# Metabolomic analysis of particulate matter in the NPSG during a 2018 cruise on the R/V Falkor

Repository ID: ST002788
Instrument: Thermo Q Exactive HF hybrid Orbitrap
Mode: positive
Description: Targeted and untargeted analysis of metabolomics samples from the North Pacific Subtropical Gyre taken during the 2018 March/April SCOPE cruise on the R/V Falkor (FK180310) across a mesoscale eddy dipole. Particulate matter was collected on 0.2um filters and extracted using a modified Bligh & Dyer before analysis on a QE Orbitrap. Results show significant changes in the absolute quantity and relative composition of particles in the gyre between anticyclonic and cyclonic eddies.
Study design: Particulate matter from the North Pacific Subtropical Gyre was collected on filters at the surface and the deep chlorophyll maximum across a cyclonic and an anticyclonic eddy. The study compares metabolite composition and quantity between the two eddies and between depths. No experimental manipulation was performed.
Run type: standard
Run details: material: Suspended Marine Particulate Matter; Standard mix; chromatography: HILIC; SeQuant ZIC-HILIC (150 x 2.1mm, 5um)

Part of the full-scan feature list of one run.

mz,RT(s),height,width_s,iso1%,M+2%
153.127,307,5.7e4,80,-,-
260.160,307,5.2e4,15,-,-
73.077,307,5.0e4,82,-,-
253.180,307,5.0e4,84,-,-
162.009,307,4.3e4,25,-,-
137.082,307,4.2e4,17,-,-
175.112,307,4.0e4,30,-,-
198.149,307,4.0e4,18,-,-
143.070,308,5.2e4,14,-,-
226.107,309,3.9e4,16,-,-
318.155,309,4.5e4,11,-,-
272.150,309,4.3e4,26,-,-
125.090,310,5.1e4,33,-,-
356.938,311,5.2e4,31,-,-
332.170,312,5.0e4,62,-,-
357.191,312,4.2e4,10,-,-
273.170,312,4.0e4,16,-,-
376.197,313,5.5e4,11,-,-
85.065,313,5.3e4,233,-,-
228.131,313,4.5e4,10,-,-
137.107,313,4.4e4,8,-,-
295.190,313,4.3e4,11,-,-
216.124,313,4.3e4,15,-,-
259.118,313,4.0e4,8,-,-
138.103,313,4.0e4,15,-,-
192.123,314,1.4e5,25,-,-
167.118,314,4.5e4,39,-,-
83.050,314,4.4e4,49,-,-
424.254,314,4.4e4,19,-,-
434.239,314,3.8e4,6,-,-
390.212,315,5.9e4,41,-,-
414.989,315,5.0e4,49,-,-
325.201,315,4.7e4,54,-,-
404.228,315,4.3e4,4,-,-
533.951,316,6.3e4,19,-,-
207.138,316,4.8e4,42,-,-
335.189,316,4.6e4,16,-,-
279.159,316,4.5e4,11,-,-
168.044,316,3.9e4,12,-,-
531.953,318,6.9e4,21,-,-
186.113,319,1.7e5,41,-,-
327.180,319,5.1e4,68,-,-
390.249,319,5.1e4,79,-,-
418.243,319,4.9e4,40,-,-
318.155,319,4.9e4,6,-,-
114.066,319,4.8e4,19,-,-
651.974,319,4.8e4,10,-,-
96.081,319,6.2e4,129,-,-
192.102,319,5.3e4,28,-,-
191.107,319,4.7e4,6,-,-
741.058,319,4.5e4,9,-,-
215.164,320,9.0e4,292,-,-
310.186,320,6.2e4,134,-,-
422.238,320,5.5e4,68,-,-
107.050,320,4.8e4,17,-,-
286.165,320,4.4e4,29,-,-
136.076,320,4.3e4,25,-,-
445.019,321,1.5e5,17,-,-
93.041,321,7.6e4,514,-,-
103.055,321,7.5e4,25,-,-
340.072,321,7.3e4,16,-,-
95.050,321,6.8e4,8,-,-
287.149,321,5.9e4,114,-,-
429.004,321,5.1e4,11,-,-
337.205,321,4.6e4,75,-,-
341.158,321,4.6e4,35,-,-
348.238,321,3.8e4,23,-,-
398.125,322,2.1e5,19,-,-
352.197,322,8.5e4,280,-,-
214.144,322,5.0e4,8,-,-
91.089,323,1.7e5,18,-,-
438.270,323,5.0e4,40,-,-
158.027,323,4.9e4,47,-,-
401.994,323,4.6e4,11,-,-
125.090,323,4.3e4,11,-,-
137.082,324,4.5e4,14,-,-
223.097,324,4.4e4,82,-,-
188.092,325,7.8e4,34,-,-
239.164,325,6.0e4,263,-,-
228.159,325,4.7e4,18,-,-
165.063,325,4.6e4,38,-,-
297.049,325,4.4e4,26,-,-
91.098,326,8.7e4,19,-,-
207.102,326,4.8e4,25,-,-
189.113,326,4.5e4,14,-,-
114.066,326,3.8e4,8,-,-
289.164,327,4.5e4,10,-,-
450.270,328,5.4e4,17,-,-
216.124,328,5.2e4,26,-,-
346.186,328,5.1e4,27,-,-
251.164,328,4.9e4,47,-,-
128.131,328,4.4e4,17,-,-
331.175,328,4.2e4,19,-,-
142.086,328,4.0e4,5,-,-
95.049,329,7.5e4,5,-,-
174.137,329,6.7e4,26,-,-
244.191,329,4.7e4,25,-,-
232.118,329,2.5e5,23,-,-
378.249,329,5.1e4,41,-,-
196.097,329,4.8e4,15,-,-
183.113,329,4.4e4,9,-,-
253.105,329,4.2e4,10,-,-
243.159,329,4.0e4,7,-,-
264.181,329,3.9e4,23,-,-
84.045,329,3.9e4,10,-,-
203.092,329,3.9e4,14,-,-
96.045,329,3.8e4,7,-,-
159.028,330,1.4e5,20,-,-
118.123,330,1.4e5,24,-,-
198.099,330,6.0e4,15,-,-
149.060,330,4.8e4,74,-,-
138.049,331,8.5e4,18,-,-
127.112,331,3.9e4,26,-,-
224.128,332,6.4e4,100,-,-
250.080,332,5.8e4,17,-,-
204.079,332,4.8e4,10,-,-
153.127,332,3.8e4,9,-,-
214.144,333,4.8e4,31,-,-
370.963,333,4.7e4,12,-,-
162.009,334,4.1e4,16,-,-
196.133,335,5.9e4,202,-,-
308.207,335,4.4e4,12,-,-
150.077,337,1.4e5,19,-,-
228.098,338,2.7e5,23,-,-
168.150,338,7.1e4,33,-,-
199.133,338,5.6e4,227,-,-
178.123,338,5.6e4,29,-,-
207.138,338,4.6e4,21,-,-
450.139,338,4.5e4,14,-,-
129.066,338,4.5e4,16,-,-
397.973,338,3.8e4,7,-,-
212.140,339,1.7e5,26,-,-
102.067,339,4.6e4,24,-,-
267.121,339,4.1e4,25,-,-
192.102,339,3.9e4,5,-,-
251.164,339,3.9e4,11,-,-
142.086,339,3.8e4,7,-,-
179.143,339,5.0e4,114,-,-
187.004,339,4.5e4,38,-,-
330.191,339,4.3e4,19,-,-
107.050,339,4.2e4,21,-,-
185.154,339,4.0e4,18,-,-
340.348,339,4.0e4,13,-,-
256.264,341,4.5e4,16,-,-
438.270,341,4.2e4,12,-,-
191.107,343,4.0e4,7,-,-
105.045,344,4.8e4,67,-,-
167.154,344,4.8e4,27,-,-
317.159,344,3.8e4,10,-,-
95.546,345,4.4e4,8,-,-
424.254,345,4.2e4,8,-,-
95.050,346,6.9e4,25,-,-
318.155,346,4.4e4,13,-,-
136.076,346,4.2e4,7,-,-
286.148,347,1.2e5,30,-,-
422.239,347,4.5e4,16,-,-
192.102,347,4.5e4,8,-,-
228.131,347,4.2e4,16,-,-
376.197,347,4.1e4,13,-,-
137.071,348,4.0e4,6,-,-
88.040,348,3.9e4,18,-,-
201.018,350,6.7e4,20,-,-
154.098,350,5.8e4,37,-,-
390.212,350,5.3e4,12,-,-
149.133,350,4.6e4,16,-,-
244.191,350,5.2e4,49,-,-
408.259,350,5.1e4,55,-,-
225.123,350,4.5e4,24,-,-
118.035,350,3.9e4,6,-,-
226.144,351,4.8e4,16,-,-
162.009,351,3.8e4,5,-,-
329.196,351,3.8e4,6,-,-
133.105,352,2.7e5,21,-,-
116.118,352,4.0e4,15,-,-
159.117,353,4.7e4,12,-,-
228.160,353,4.4e4,9,-,-
207.124,353,3.8e4,7,-,-
140.107,354,4.1e4,9,-,-
167.154,355,5.5e4,11,-,-
438.270,355,5.2e4,20,-,-
154.123,355,4.9e4,28,-,-
172.133,355,4.0e4,20,-,-
95.049,356,7.0e4,11,-,-
137.082,356,5.6e4,35,-,-
113.096,356,5.5e4,48,-,-
207.102,356,5.3e4,13,-,-
165.063,356,4.9e4,20,-,-
343.174,356,4.9e4,45,-,-
275.149,356,4.9e4,19,-,-
346.186,356,4.8e4,25,-,-
207.138,356,4.2e4,15,-,-
115.087,356,4.0e4,14,-,-
136.022,356,3.9e4,16,-,-
103.087,357,7.1e4,196,-,-
106.066,357,4.0e4,15,-,-
137.133,357,3.9e4,10,-,-
77.080,359,5.7e4,16,-,-
153.127,359,4.9e4,10,-,-
256.264,361,4.5e4,12,-,-
98.069,361,5.9e4,353,-,-
127.073,362,2.8e5,19,-,-
108.081,362,4.9e4,39,-,-
83.050,362,4.3e4,16,-,-
102.067,362,4.3e4,12,-,-
218.103,362,3.9e4,9,-,-
151.148,363,6.1e4,350,-,-
198.149,363,4.8e4,27,-,-
137.060,363,4.5e4,37,-,-
244.118,363,4.0e4,4,-,-
228.159,363,3.8e4,7,-,-
103.051,366,6.0e4,33,-,-
95.049,367,6.4e4,8,-,-
228.092,367,5.9e4,9,-,-
114.055,367,5.5e4,16,-,-
184.064,368,1.7e5,16,-,-
95.024,368,1.6e5,513,-,-
233.089,368,7.7e4,10,-,-
196.097,368,5.3e4,37,-,-
408.259,368,4.8e4,12,-,-
228.131,368,4.4e4,12,-,-
139.030,369,9.5e4,15,-,-
127.112,369,4.6e4,16,-,-
357.191,369,4.2e4,16,-,-
126.103,369,4.1e4,8,-,-
364.197,370,7.8e4,384,-,-
173.117,370,4.9e4,7,-,-
294.952,370,4.2e4,5,-,-
116.052,371,1.3e5,16,-,-
196.108,371,7.2e4,29,-,-
84.045,371,4.9e4,40,-,-
332.170,371,4.8e4,31,-,-
264.181,371,4.7e4,34,-,-
272.150,371,4.6e4,25,-,-
187.004,371,4.5e4,5,-,-
72.081,371,1.9e5,14,-,-
316.176,371,6.4e4,432,-,-
138.066,371,5.9e4,76,-,-
154.123,371,4.3e4,6,-,-
160.097,372,2.8e5,20,-,-
95.049,372,7.0e4,11,-,-
138.103,372,5.9e4,105,-,-
220.118,372,5.5e4,44,-,-
96.056,372,5.1e4,33,-,-
226.107,372,5.0e4,13,-,-
198.113,372,4.1e4,10,-,-
286.165,372,3.9e4,7,-,-
143.070,374,5.2e4,57,-,-
102.067,375,4.0e4,7,-,-
106.087,376,2.6e5,38,-,-
207.102,376,4.7e4,38,-,-
167.067,376,4.7e4,27,-,-
86.097,377,2.6e5,28,-,-
95.049,377,7.8e4,20,-,-
236.124,377,6.1e4,12,-,-
189.113,377,5.4e4,39,-,-
192.102,377,5.3e4,26,-,-
216.124,377,5.2e4,38,-,-
140.045,377,5.1e4,10,-,-
135.067,377,5.0e4,82,-,-
299.185,377,4.6e4,11,-,-
167.143,378,5.0e4,7,-,-
275.149,378,4.4e4,26,-,-
167.154,378,4.4e4,7,-,-
137.071,379,5.5e4,22,-,-
172.133,379,5.3e4,15,-,-
183.113,379,4.3e4,9,-,-
304.212,379,4.3e4,15,-,-
85.077,379,4.1e4,5,-,-
182.118,380,6.0e4,24,-,-
308.207,380,5.2e4,46,-,-
184.105,380,4.5e4,5,-,-
314.998,380,4.3e4,9,-,-
251.164,381,5.7e4,7,-,-
90.055,381,4.1e4,10,-,-
264.181,381,4.7e4,9,-,-
137.060,381,4.5e4,18,-,-
258.134,382,7.9e4,512,-,-
189.123,383,1.6e5,23,-,-
105.074,383,4.8e4,22,-,-
113.096,383,4.3e4,5,-,-
199.181,383,4.1e4,15,-,-
165.127,384,4.9e4,11,-,-
154.123,384,4.6e4,9,-,-
216.086,384,4.1e4,8,-,-
105.045,385,5.2e4,25,-,-
107.049,385,4.9e4,12,-,-
267.122,385,4.7e4,9,-,-
112.076,386,2.3e5,505,-,-
165.063,386,6.6e4,31,-,-
227.315,386,3.9e4,5,-,-
160.133,387,8.7e4,20,-,-
111.039,387,6.3e4,7,-,-
177.091,387,4.2e4,15,-,-
110.060,388,1.3e5,519,-,-
169.050,388,7.4e4,341,-,-
273.133,388,7.3e4,234,-,-
122.547,388,6.6e4,9,-,-
147.117,388,6.6e4,236,-,-
220.118,388,5.9e4,16,-,-
408.259,388,5.5e4,11,-,-
332.170,388,4.9e4,5,-,-
273.170,388,4.4e4,7,-,-
149.133,388,4.3e4,16,-,-
240.142,389,7.7e4,117,-,-
225.123,389,5.4e4,24,-,-
140.082,390,1.2e5,69,-,-
195.102,390,9.4e4,438,-,-
458.882,390,7.7e4,35,-,-
311.185,390,6.7e4,47,-,-
165.051,390,6.5e4,21,-,-
102.067,390,6.1e4,7,-,-
434.239,390,5.9e4,22,-,-
285.132,390,5.9e4,45,-,-
390.212,390,5.9e4,56,-,-
390.249,390,5.4e4,9,-,-
147.080,390,5.1e4,11,-,-
221.117,390,5.0e4,6,-,-
127.062,390,4.0e4,6,-,-
436.254,390,7.6e4,120,-,-
357.190,390,5.7e4,6,-,-
360.238,390,5.2e4,10,-,-
153.102,391,7.2e4,265,-,-
165.063,391,6.2e4,20,-,-
331.175,391,4.7e4,9,-,-
282.119,391,4.6e4,11,-,-
96.089,391,4.1e4,6,-,-
213.149,392,1.0e5,371,-,-
231.123,392,5.7e4,99,-,-
112.084,392,5.6e4,244,-,-
117.756,393,1.6e5,18,-,-
350.181,393,6.4e4,389,-,-
500.922,393,5.4e4,9,-,-
243.207,393,4.8e4,31,-,-
329.280,393,4.4e4,7,-,-
290.160,394,2.0e5,454,-,-
285.030,394,1.2e5,344,-,-
117.991,394,9.5e4,16,-,-
320.170,394,8.8e4,160,-,-
148.087,394,8.6e4,82,-,-
95.049,394,8.0e4,9,-,-
229.107,394,6.9e4,136,-,-
225.149,394,6.5e4,139,-,-
327.180,394,6.3e4,26,-,-
356.937,394,6.3e4,5,-,-
117.967,394,6.2e4,12,-,-
259.118,394,6.1e4,55,-,-
304.212,394,5.6e4,28,-,-
178.123,394,5.3e4,17,-,-
272.149,394,5.1e4,13,-,-
337.205,394,5.0e4,6,-,-
139.098,394,4.4e4,7,-,-
244.118,394,4.3e4,8,-,-
153.091,395,2.6e5,536,-,-
229.144,395,1.2e5,420,-,-
420.259,395,9.1e4,13,-,-
285.170,395,9.0e4,271,-,-
301.165,395,8.9e4,266,-,-
408.223,395,8.4e4,128,-,-
354.051,395,8.3e4,265,-,-
199.093,395,7.9e4,13,-,-
456.884,395,7.1e4,120,-,-
297.170,395,6.8e4,29,-,-
210.113,395,6.8e4,80,-,-
277.199,395,6.5e4,261,-,-
266.160,395,6.2e4,116,-,-
310.186,395,6.0e4,91,-,-
222.149,395,5.8e4,44,-,-
376.196,395,5.6e4,30,-,-
173.081,395,5.4e4,4,-,-
418.243,395,5.3e4,60,-,-
446.865,395,4.5e4,12,-,-
191.107,395,4.5e4,9,-,-
149.060,395,4.2e4,13,-,-
211.133,396,2.6e5,501,-,-
278.160,396,2.2e5,445,-,-
322.186,396,2.0e5,253,-,-
127.075,396,1.7e5,49,-,-
268.104,396,1.6e5,16,-,-
378.212,396,1.5e5,336,-,-
348.202,396,1.3e5,469,-,-
171.065,396,1.2e5,116,-,-
274.165,396,1.0e5,450,-,-
271.154,396,9.4e4,322,-,-
140.068,396,9.3e4,13,-,-
366.212,396,8.4e4,266,-,-
302.160,396,8.0e4,96,-,-
197.154,396,7.4e4,213,-,-
287.149,396,6.9e4,8,-,-
245.139,396,6.9e4,263,-,-
196.097,396,6.3e4,60,-,-
172.133,396,6.2e4,10,-,-
226.144,396,6.2e4,7,-,-
183.160,396,5.3e4,36,-,-
256.264,396,5.3e4,7,-,-
313.143,396,5.2e4,12,-,-
97.040,396,4.7e4,6,-,-
176.139,397,2.4e5,15,-,-
318.191,397,2.0e5,470,-,-
276.144,397,1.6e5,328,-,-
304.175,397,1.6e5,455,-,-
